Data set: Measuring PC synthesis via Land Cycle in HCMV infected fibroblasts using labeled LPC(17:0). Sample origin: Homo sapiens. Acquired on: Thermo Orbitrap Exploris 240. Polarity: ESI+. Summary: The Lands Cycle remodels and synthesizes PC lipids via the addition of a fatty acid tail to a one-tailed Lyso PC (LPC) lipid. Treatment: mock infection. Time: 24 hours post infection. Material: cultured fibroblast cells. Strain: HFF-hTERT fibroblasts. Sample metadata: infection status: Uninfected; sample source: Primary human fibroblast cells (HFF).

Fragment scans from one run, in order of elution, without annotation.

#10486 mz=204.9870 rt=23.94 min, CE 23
204.987	999
202.089	252
88.978	212
149.843	127
49.013	116

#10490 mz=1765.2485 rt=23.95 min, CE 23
228.966	999
202.089	370
1423.549	224
580.802	210
1408.399	207
1148.502	203
313.664	188
978.860	188
547.273	185

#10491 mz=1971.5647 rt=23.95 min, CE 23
228.969	999
1349.945	264
986.712	249
170.687	242
179.502	214
833.001	210
632.604	209
840.517	208
503.487	200
351.940	196
175.670	180

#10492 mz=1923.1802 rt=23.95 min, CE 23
202.089	999
1097.111	733
708.640	694
323.394	689
1024.268	637
904.717	634
983.493	619
768.440	612
238.749	577
906.939	559
413.617	535
197.847	528

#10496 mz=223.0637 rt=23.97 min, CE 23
223.063	999
69.065	221
126.914	213
134.035	202
122.081	189
143.966	188
61.010	162

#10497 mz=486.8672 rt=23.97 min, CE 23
105.999	999
348.886	927
53.022	878
208.197	868
324.922	835
130.882	823
52.956	800

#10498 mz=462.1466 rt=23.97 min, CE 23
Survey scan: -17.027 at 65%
202.089	999
351.081	560
314.145	554
353.377	543
365.978	532
92.077	531
150.844	498
84.956	479

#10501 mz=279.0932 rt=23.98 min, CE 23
279.093	999
63.804	75
78.191	69
173.176	63
93.138	62
76.726	60
53.584	59
171.526	57
72.414	53
64.535	52

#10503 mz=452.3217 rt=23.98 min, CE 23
394.729	999
174.055	912
406.263	853
206.040	845
320.904	832

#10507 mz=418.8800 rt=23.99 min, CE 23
228.965	999
301.928	595
144.096	576
167.132	558
184.055	528
385.311	509
84.079	445

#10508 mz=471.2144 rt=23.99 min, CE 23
471.214	999
228.966	278
323.877	244
120.068	236
69.013	229
58.000	219
430.081	215
236.066	214

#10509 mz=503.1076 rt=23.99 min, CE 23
299.062	999
415.037	894
149.045	497
281.053	380
327.205	358
422.452	310
67.972	309
149.892	277
88.104	262

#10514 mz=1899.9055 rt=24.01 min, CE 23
228.973	999
202.089	934
607.190	652
649.299	618
416.762	606
719.667	605
1560.533	599
195.036	534
1214.439	531

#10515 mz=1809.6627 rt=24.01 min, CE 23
1374.495	999
157.906	892
1364.504	857
187.731	856
388.462	853
338.849	834
257.380	819
969.602	800
254.522	796
166.805	780
596.835	778
315.758	776
825.407	770
228.968	767

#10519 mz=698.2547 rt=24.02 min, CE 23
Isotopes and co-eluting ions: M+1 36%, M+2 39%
556.016	999
228.964	952
313.111	932
543.114	861
98.085	859
455.513	819
169.956	814
158.188	775

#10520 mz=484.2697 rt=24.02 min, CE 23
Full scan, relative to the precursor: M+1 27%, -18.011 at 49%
484.274	999
228.968	461
210.262	413
458.755	392
240.812	381
429.975	366
57.943	361

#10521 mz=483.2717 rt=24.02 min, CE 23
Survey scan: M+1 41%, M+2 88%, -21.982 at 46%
483.272	999
228.972	227
228.958	167
378.413	84
452.525	83

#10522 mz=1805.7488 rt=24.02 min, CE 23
202.089	999
1032.724	656
1740.485	651
1524.106	609
1227.834	601
150.166	594
157.663	586
1008.600	514
1469.693	508
419.553	500
733.454	479

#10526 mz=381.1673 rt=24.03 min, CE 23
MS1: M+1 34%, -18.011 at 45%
381.167	999
228.966	90
280.151	63
50.051	59
80.948	58
231.822	58

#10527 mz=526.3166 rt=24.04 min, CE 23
228.962	999
202.089	654
429.946	313
94.112	273

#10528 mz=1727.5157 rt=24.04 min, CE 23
1721.767	999
216.231	993
493.947	972
159.186	971
215.381	969
392.729	855
1497.484	843
166.568	829

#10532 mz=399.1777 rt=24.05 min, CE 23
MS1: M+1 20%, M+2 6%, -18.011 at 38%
399.178	999
228.963	41
170.915	26
64.911	26
223.099	24
311.181	24
342.850	23
211.834	22

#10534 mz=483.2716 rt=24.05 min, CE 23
202.090	999
194.062	584
116.057	530
64.975	513
373.704	502
147.815	494
82.983	491

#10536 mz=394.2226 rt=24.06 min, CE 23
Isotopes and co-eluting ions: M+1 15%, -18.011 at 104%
228.968	999
101.028	729
180.914	717
57.922	684
352.790	669
346.999	668
287.930	627
103.142	613

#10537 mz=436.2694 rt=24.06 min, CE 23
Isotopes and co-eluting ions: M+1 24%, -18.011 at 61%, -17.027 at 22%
180.779	999
399.013	956
314.792	933
331.997	878
66.942	863

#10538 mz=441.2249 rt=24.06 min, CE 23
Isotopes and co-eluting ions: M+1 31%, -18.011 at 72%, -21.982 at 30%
441.225	999
228.962	49
437.712	35
99.045	30
409.711	27

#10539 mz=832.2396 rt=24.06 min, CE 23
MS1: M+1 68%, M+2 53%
355.070	999
299.063	249
221.085	215
239.095	163
429.089	122
415.038	118
281.052	115
228.962	87
503.112	81
747.434	67
499.020	66
99.880	66
112.105	65
376.925	64

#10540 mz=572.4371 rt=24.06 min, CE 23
202.078	999
306.030	167
182.151	160
202.898	159
445.725	158
286.924	158
456.990	155

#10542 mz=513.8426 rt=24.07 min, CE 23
202.078	999
146.720	149
317.501	128
55.879	123
74.103	121
150.647	120
58.419	119
68.111	116
93.187	116
138.773	115
103.128	110

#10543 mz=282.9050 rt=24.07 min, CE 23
202.078	999
104.971	242
61.961	236
218.802	217
249.038	212

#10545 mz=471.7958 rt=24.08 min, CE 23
202.078	999
228.964	212
171.036	177
388.189	163
187.983	163

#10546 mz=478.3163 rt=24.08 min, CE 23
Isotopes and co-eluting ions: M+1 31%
202.078	999
136.435	172
95.335	166
151.836	164
143.374	164
55.560	158
208.745	154
55.836	152
81.487	151
64.026	148
51.748	148

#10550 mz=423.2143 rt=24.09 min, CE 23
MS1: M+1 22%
423.214	999
202.078	432
69.918	67
51.049	65
225.784	64
335.294	62
144.945	61
72.909	60
99.031	59
137.025	59

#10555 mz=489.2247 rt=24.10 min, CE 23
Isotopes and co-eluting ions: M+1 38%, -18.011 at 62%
489.225	999
202.078	330
203.081	61
73.962	60
111.006	59
287.934	54
290.099	53
310.209	52
281.805	51
346.665	48
196.951	48
403.933	48
195.222	48
266.172	48

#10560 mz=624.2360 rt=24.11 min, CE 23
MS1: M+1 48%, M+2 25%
177.663	999
543.880	993
100.412	987
79.572	946
68.276	931
243.802	917
71.851	898
215.776	888
110.168	868
87.375	829

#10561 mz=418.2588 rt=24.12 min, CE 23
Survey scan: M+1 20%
163.116	999
408.833	995
228.966	987
148.890	931
92.985	923
68.988	916
312.943	851
71.883	847
74.066	820

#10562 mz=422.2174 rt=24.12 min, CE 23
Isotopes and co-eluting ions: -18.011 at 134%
202.090	999
228.967	735
189.215	528
86.910	466
418.333	454
63.028	440
155.943	406

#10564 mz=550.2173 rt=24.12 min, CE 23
489.380	999
106.129	832
459.936	762
77.093	761

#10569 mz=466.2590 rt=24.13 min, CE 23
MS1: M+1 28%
88.978	999
455.789	503
345.324	483
80.953	480

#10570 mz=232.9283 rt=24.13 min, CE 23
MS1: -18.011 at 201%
101.948	999
87.024	929

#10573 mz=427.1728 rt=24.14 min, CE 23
427.172	999
228.966	877
279.162	191
266.820	189
412.785	186
286.898	184
115.021	167
143.030	163

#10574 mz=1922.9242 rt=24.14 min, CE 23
228.960	999
202.089	884
322.790	490
1198.471	468
328.455	463
422.402	460
1288.170	454
1614.054	453
960.812	423
282.968	414
249.815	395

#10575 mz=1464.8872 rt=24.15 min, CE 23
228.966	999
178.135	257
256.716	224
296.811	221
995.503	217
208.894	200
170.023	189
817.896	188

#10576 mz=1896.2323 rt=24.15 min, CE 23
1497.831	999
575.722	882
343.066	871
152.657	865
422.443	856
157.644	826
1045.753	811
209.444	790
194.008	781

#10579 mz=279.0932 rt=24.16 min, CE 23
279.093	999
202.090	113
228.968	92
60.965	60
116.131	59

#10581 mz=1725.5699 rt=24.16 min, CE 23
1389.487	999
926.776	934
801.157	933
513.797	915
346.480	877

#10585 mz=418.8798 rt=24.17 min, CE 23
137.008	999
54.064	942
380.170	809
275.098	735

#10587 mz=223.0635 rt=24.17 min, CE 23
223.064	999
202.089	318
62.972	225
188.882	210
93.970	204

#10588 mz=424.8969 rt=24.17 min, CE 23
131.146	999
222.936	954
65.912	916
262.072	897
97.057	886
76.104	857
106.926	835

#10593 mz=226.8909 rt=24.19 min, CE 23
77.085	999
103.092	980

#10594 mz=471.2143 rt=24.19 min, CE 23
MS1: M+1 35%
471.212	999
72.087	205
99.102	197
329.207	182
99.851	162
51.031	159

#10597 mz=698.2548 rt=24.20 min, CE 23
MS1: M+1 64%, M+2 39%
202.089	999
369.122	971
386.671	748
228.963	723
523.568	676
195.205	649
191.085	638
280.821	623
298.965	563

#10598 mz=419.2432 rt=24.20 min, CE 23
368.383	999
57.889	917
238.146	908
65.898	879
88.978	856
317.879	840
83.001	791

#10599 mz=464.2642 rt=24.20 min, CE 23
228.972	999
387.127	354
273.985	352
223.274	341
203.778	338
97.081	302
319.996	298
105.856	290
99.969	287
122.097	280

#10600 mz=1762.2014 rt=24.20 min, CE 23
202.089	999
1606.121	947
175.522	819
659.134	789
192.428	780
590.083	774
332.674	750
155.432	731
496.047	717
349.861	709
284.367	706
309.167	698
155.441	622

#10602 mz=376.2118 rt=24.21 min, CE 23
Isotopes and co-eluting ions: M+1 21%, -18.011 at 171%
228.968	999
169.024	986
81.928	934
73.944	898

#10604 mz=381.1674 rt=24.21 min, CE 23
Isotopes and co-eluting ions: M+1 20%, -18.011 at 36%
381.167	999
202.089	86
78.998	56
117.963	50
60.917	47

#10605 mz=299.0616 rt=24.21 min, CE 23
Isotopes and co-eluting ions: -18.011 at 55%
228.960	999
225.127	635
242.891	447
156.127	443

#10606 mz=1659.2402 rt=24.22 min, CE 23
1170.335	999
1060.444	924
199.153	903
458.116	902
1366.906	894
170.054	841
168.457	830
614.561	807
332.651	790
198.882	725
244.540	722
259.440	719

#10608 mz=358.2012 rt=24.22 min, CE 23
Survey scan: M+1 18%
173.389	999
155.271	971
96.716	933
50.937	931
222.632	925
64.294	877
183.502	864
50.819	859
51.632	852
55.192	829
56.540	783

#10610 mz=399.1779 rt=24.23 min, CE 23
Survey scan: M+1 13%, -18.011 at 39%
399.178	999
101.174	24
235.036	24
51.318	23
68.849	21
153.728	21
64.262	18
90.509	18

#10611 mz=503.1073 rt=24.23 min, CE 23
299.062	999
415.037	720
228.969	503
359.030	373
281.051	353
391.778	349
425.827	348
315.803	318
96.898	313
331.895	311
59.078	304
84.010	284

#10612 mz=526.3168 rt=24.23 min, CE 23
228.966	999
274.261	964
76.105	963
225.915	869
75.987	869

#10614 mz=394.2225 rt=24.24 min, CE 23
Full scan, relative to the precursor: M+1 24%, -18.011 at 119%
112.029	999
381.030	915
218.978	906

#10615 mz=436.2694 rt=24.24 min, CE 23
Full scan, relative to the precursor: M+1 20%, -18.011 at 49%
120.957	999
300.192	982
183.971	978
117.157	962
240.185	859

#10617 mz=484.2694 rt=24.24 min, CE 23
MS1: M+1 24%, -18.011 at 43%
484.276	999
78.912	426
59.919	418
129.092	401
145.039	389
176.936	335

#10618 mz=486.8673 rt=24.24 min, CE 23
202.090	999
286.126	583
378.127	550
176.833	521
122.043	488
73.100	480
203.071	472
94.096	456
69.037	433

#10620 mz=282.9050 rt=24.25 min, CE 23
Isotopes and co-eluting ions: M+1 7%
233.923	999
228.970	960
164.157	955
225.187	946
145.827	899
190.154	867

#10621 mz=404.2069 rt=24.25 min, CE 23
228.968	999
61.063	517
97.935	473
79.991	381

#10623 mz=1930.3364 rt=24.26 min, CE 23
228.962	999
268.856	288
1027.414	280
1754.795	275
911.583	273
1586.363	272
210.464	272
906.822	263
1490.650	262
957.357	258
1376.708	253
1511.322	253
715.959	249
1002.418	248

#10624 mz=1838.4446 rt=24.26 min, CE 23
202.089	999
649.211	606
835.189	550
1039.530	547
670.533	530
194.491	519
170.186	505
541.029	503
791.659	502
204.361	472
949.984	471

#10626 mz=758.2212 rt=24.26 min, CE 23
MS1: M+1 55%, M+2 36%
299.061	999
429.088	762
503.107	552
355.070	525
415.036	397
281.051	359
359.029	301
239.095	202
149.045	153
202.089	112
225.043	111
341.018	107
167.056	96
221.085	94

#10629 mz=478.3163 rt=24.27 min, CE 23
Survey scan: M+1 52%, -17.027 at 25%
57.455	999
53.628	828
85.646	795
68.846	776
59.284	769
139.372	765
184.376	764
297.280	722
75.808	712
58.616	691

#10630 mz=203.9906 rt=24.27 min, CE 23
203.991	999
202.090	368
183.224	160
48.988	156
56.020	153

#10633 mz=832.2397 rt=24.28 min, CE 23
355.070	999
299.062	241
221.085	207
281.052	186
239.095	179
228.966	151
793.845	124
415.036	108
429.088	107
134.974	106
766.221	95
465.167	94

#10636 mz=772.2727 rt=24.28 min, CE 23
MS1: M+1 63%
369.122	999
117.923	925
709.823	874
614.156	847
528.312	843
137.859	819
443.956	817
115.101	764
160.909	760

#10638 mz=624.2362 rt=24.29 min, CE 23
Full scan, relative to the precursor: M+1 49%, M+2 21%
228.968	999
616.081	901
389.090	855
105.927	846
246.299	845
179.166	832
425.830	812

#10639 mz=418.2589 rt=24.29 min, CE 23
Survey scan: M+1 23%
242.248	999
223.189	912
88.978	805
284.170	801
60.932	797
351.679	783
162.017	723

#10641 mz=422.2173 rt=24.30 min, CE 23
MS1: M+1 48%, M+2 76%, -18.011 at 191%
228.973	999
228.961	988
155.097	743
69.007	700
180.014	678
112.955	649

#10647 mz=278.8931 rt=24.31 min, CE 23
68.033	999
229.033	907
152.071	818
218.895	802
168.809	800
144.120	749
122.998	710
64.043	697

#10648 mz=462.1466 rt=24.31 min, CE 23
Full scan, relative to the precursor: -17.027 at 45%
235.920	999
168.094	989
158.957	987
66.028	899

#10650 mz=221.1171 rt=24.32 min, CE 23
221.117	999
90.977	312
123.083	43
54.983	40

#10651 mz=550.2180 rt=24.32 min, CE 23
228.963	999
447.445	283
148.131	270
358.789	248
257.247	248

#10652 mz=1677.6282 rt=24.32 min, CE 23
202.089	999
228.968	659
1049.665	539
467.091	527
397.640	503
426.790	498
662.641	493
709.187	484
155.591	442

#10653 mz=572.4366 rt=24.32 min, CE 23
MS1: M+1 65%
88.978	999
262.077	971
437.529	943
90.918	867
481.169	843
568.776	842

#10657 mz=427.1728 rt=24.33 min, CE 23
202.078	999
427.172	964
202.089	181
390.997	158
75.029	149
422.454	149
65.095	136
101.118	131
117.838	130

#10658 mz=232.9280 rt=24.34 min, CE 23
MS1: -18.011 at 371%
202.078	999
60.930	138
68.035	126

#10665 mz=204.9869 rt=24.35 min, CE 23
204.987	999
202.078	612
88.978	182
84.960	148
98.879	110
202.886	110
178.787	99

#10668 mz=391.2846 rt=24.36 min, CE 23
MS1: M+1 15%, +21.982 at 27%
202.078	999
269.028	179
339.258	178
203.081	174

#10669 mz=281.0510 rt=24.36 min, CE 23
202.078	999
281.051	331
192.117	164
228.964	158

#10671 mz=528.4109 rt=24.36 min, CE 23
202.078	999
89.804	235
56.563	225
134.942	202
90.657	197
66.506	196
142.721	192
78.045	178
70.812	178
110.381	174
